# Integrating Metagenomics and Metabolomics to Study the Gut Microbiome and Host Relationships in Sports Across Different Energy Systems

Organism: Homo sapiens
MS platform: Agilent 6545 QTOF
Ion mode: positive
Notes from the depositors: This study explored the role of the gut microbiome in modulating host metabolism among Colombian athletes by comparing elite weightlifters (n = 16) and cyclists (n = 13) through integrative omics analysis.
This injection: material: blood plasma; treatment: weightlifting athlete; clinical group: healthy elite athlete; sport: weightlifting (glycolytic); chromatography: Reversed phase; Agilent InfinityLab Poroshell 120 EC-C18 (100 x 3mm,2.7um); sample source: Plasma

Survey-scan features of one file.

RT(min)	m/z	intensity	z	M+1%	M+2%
0.54	214.918	4.3e5	-	-	-
0.54	68.982	3.5e4	-	-	-
0.54	67.998	2.9e4	-	-	-
0.54	58.998	1.4e4	-	-	-
0.54	71.952	1.2e4	-	-	-
0.57	90.977	1.6e4	-	-	-
0.57	158.964	1.5e4	-	-	-
0.57	191.077	1.2e4	-	-	-
0.59	112.896	8.8e4	-	-	-
0.59	191.040	1.2e4	-	-	-
0.60	104.107	4.3e4	-	-	-
0.60	403.008	3.2e4	-	-	-
0.60	418.981	2.7e4	-	-	-
0.60	476.939	1.6e4	-	-	-
0.62	162.113	2.6e5	1	9	-
0.62	359.044	9.1e4	1	10	-
0.62	353.036	7.7e4	1	12	8
0.62	381.026	5.0e4	-	-	-
0.62	375.017	4.2e4	-	-	-
0.62	103.039	2.7e4	-	-	-
0.62	102.092	2.4e4	1	9	-
0.62	203.053	2.3e4	-	-	-
0.62	146.118	1.0e4	-	-	-
0.64	315.081	8.6e5	1	13	2
0.64	118.086	2.1e5	1	6	-
0.64	337.062	1.7e5	1	13	3
0.64	204.123	9.4e4	1	12	-
0.64	629.153	7.5e4	1	22	5
0.64	331.053	4.1e4	1	14	10
0.64	144.102	3.7e4	1	11	-
0.64	651.134	3.7e4	-	-	-
0.64	645.125	1.8e4	1	21	-
0.64	667.108	1.8e4	-	-	-
0.64	257.075	1.7e4	1	8	-
0.64	182.042	1.6e4	-	-	-
0.64	943.224	1.5e4	1	38	-
0.64	316.117	1.0e4	-	-	-
0.64	85.028	9.0e3	-	-	-
0.65	229.155	1.5e4	1	16	-
0.65	169.035	9.6e3	-	-	-
0.65	974.154	9.1e3	1	49	21
0.67	160.061	1.1e6	1	9	1
0.67	132.066	6.7e5	1	6	1
0.67	293.099	6.0e5	1	12	2
0.67	114.055	2.6e5	1	7	-
0.67	247.093	1.0e5	1	11	2
0.67	952.171	2.0e4	1	42	16
0.67	623.135	2.0e4	1	26	6
0.67	101.047	1.6e4	-	-	-
0.67	74.060	1.6e4	1	5	-
0.67	660.082	1.2e4	1	41	11
0.69	86.060	5.4e4	1	6	-
0.69	930.191	4.9e4	1	43	13
0.69	102.055	3.7e4	-	-	-
0.69	56.050	1.3e4	-	-	-
0.69	968.143	1.1e4	1	37	16
0.69	676.051	1.1e4	1	29	14
0.70	638.101	2.7e4	-	-	-
0.72	317.056	1.2e4	1	14	-
0.79	169.036	1.0e5	-	-	-
0.79	204.123	7.6e4	1	12	-
0.79	126.030	2.1e4	-	-	-
0.79	302.020	1.9e4	1	19	-
0.79	141.041	1.8e4	-	-	-
0.79	152.009	1.4e4	-	-	-
0.79	144.102	1.3e4	-	-	-
0.79	142.086	1.1e4	-	-	-
0.79	137.046	1.0e4	-	-	-
0.80	346.010	1.9e4	-	-	-
0.80	347.017	1.1e4	1	15	-
0.82	136.076	1.2e5	1	11	-
0.82	123.044	7.9e4	1	9	-
0.82	119.049	5.5e4	1	11	-
0.82	165.054	1.9e4	-	-	-
0.82	95.049	1.5e4	-	-	-
0.84	147.044	1.5e4	-	-	-
0.84	77.039	1.4e4	-	-	-
0.90	136.039	1.0e4	-	-	-
0.92	153.066	2.1e4	1	10	-
0.95	229.155	2.2e4	1	15	-
0.98	218.139	2.4e4	1	12	-
1.35	100.076	6.5e4	1	6	-
1.36	118.065	9.0e3	-	-	-
1.38	120.081	6.2e5	1	10	1
1.38	103.054	2.5e5	1	9	1
1.38	77.039	5.8e4	1	8	-
1.38	107.049	2.2e4	1	12	-
1.38	166.086	2.0e4	1	9	-
1.38	95.049	1.2e4	1	7	-
1.38	119.073	9.7e3	-	-	-
1.38	105.045	9.0e3	1	10	-
1.68	181.072	1.2e4	1	13	-
1.84	232.154	1.4e4	1	15	-
1.94	923.013	2.1e4	-	-	-
1.99	126.091	1.2e4	1	10	-
2.01	232.155	8.9e3	-	-	-
2.14	922.010	1.0e5	-	-	-
2.35	181.072	3.0e4	1	7	2
2.35	124.051	2.5e4	1	7	-
2.39	78.997	1.1e4	-	-	-
2.47	188.071	4.8e5	1	14	1
2.47	146.060	2.7e5	1	10	1
2.47	118.065	1.9e5	1	10	-
2.47	144.081	1.8e5	1	11	-
2.47	132.081	7.9e4	1	10	-
2.47	143.073	7.3e4	-	-	-
2.47	159.092	6.2e4	1	12	-
2.47	205.098	6.1e4	1	11	-
2.47	170.060	5.4e4	1	13	-
2.47	142.065	4.7e4	-	-	-
2.47	115.054	4.6e4	1	15	-
2.47	117.058	4.5e4	-	-	-
2.47	130.065	4.4e4	1	16	-
2.47	118.086	2.5e4	1	9	-
2.47	117.070	1.9e4	-	-	-
2.47	160.076	9.8e3	1	17	-
2.95	188.071	1.2e5	1	13	-
2.95	146.060	3.9e4	1	11	-
2.95	72.937	2.5e4	-	-	-
2.95	118.065	2.4e4	1	8	-
2.95	144.081	2.1e4	1	11	15
2.95	170.060	9.6e3	-	-	-
2.96	247.144	1.5e4	1	16	-
3.01	99.948	1.2e4	-	-	-
3.03	197.129	9.5e3	-	-	-
3.11	246.171	9.0e3	-	-	-
3.16	195.088	6.1e4	1	8	-
3.18	138.066	3.3e4	-	-	-
3.23	246.170	2.9e4	1	12	-
3.23	105.033	1.1e4	1	12	-
3.28	585.375	1.1e4	-	-	-
3.33	130.050	4.4e4	1	5	-
3.33	287.101	1.6e4	-	-	-
3.67	280.155	1.4e4	-	-	-
4.07	319.166	1.4e4	1	22	-
4.47	260.186	1.6e4	-	-	-
4.50	453.344	1.2e4	1	25	-
4.52	109.101	9.2e3	-	-	-
4.60	304.212	2.2e4	1	19	-
5.27	130.065	1.3e4	-	-	-
5.34	98.984	3.1e4	-	-	-
5.46	286.202	2.3e4	1	12	-
5.54	585.271	8.8e4	1	36	9
6.31	363.217	3.8e4	1	26	-
6.33	288.217	7.8e4	1	15	-
6.35	332.244	1.5e4	1	25	-
6.99	271.206	9.3e3	1	23	-
7.26	314.233	6.0e4	1	19	2
7.50	314.233	2.9e4	1	23	-
7.52	181.086	3.7e4	-	-	-
7.54	829.699	1.5e4	1	5	-
7.54	948.225	1.5e4	1	6	-
7.54	948.367	1.3e4	-	-	-
7.54	737.622	1.2e4	-	-	-
7.55	829.824	1.7e4	-	-	-
7.55	829.948	1.5e4	-	-	-
7.55	948.082	1.5e4	-	-	-
7.55	737.734	1.4e4	-	-	-
7.55	829.573	1.2e4	2	92	-
7.55	947.939	9.5e3	1	25	-
7.59	585.272	2.9e5	1	36	9
7.63	355.264	1.7e4	1	25	-
7.63	373.274	1.0e4	-	-	-
7.68	412.285	1.0e4	1	34	-
7.80	328.249	9.3e3	1	22	-
7.87	316.249	1.7e5	1	20	3
7.87	257.175	1.0e4	-	-	-
8.01	158.154	4.1e4	1	11	-
8.03	102.091	9.6e3	-	-	-
8.15	261.055	8.3e4	1	17	33
8.15	260.048	6.7e4	-	-	-
8.15	342.030	2.9e4	1	14	63
8.15	262.045	2.3e4	-	-	-
8.15	296.024	1.1e4	1	20	64
8.15	246.032	1.1e4	-	-	-
8.23	512.335	1.8e4	-	-	-
8.53	342.265	2.2e4	1	18	-
8.54	357.279	6.5e4	1	24	-
8.54	240.233	3.7e4	1	19	-
8.54	586.359	2.6e4	1	37	8
8.54	343.296	2.4e4	1	24	-
8.59	986.059	1.2e4	-	-	-
8.59	985.946	1.0e4	3	125	-
8.59	1093.306	1.0e4	-	-	-
8.59	986.393	9.5e3	-	-	-
8.59	1093.181	9.0e3	-	-	-
8.61	288.290	9.5e4	-	-	-
8.62	881.954	1.4e4	-	-	-
8.62	882.054	1.2e4	-	-	-
8.64	979.724	6.3e4	1	5	-
8.64	980.058	5.0e4	1	2	-
8.64	979.612	4.4e4	3	144	-
8.64	979.391	1.3e4	2	89	-
8.64	881.754	1.0e4	2	83	-
8.66	1086.180	4.6e4	-	-	-
8.66	1085.929	3.3e4	2	103	-
8.66	979.500	3.0e4	3	233	-
8.66	1086.556	2.6e4	-	-	-
8.66	1085.804	1.9e4	1	72	-
8.66	965.495	1.7e4	-	-	-
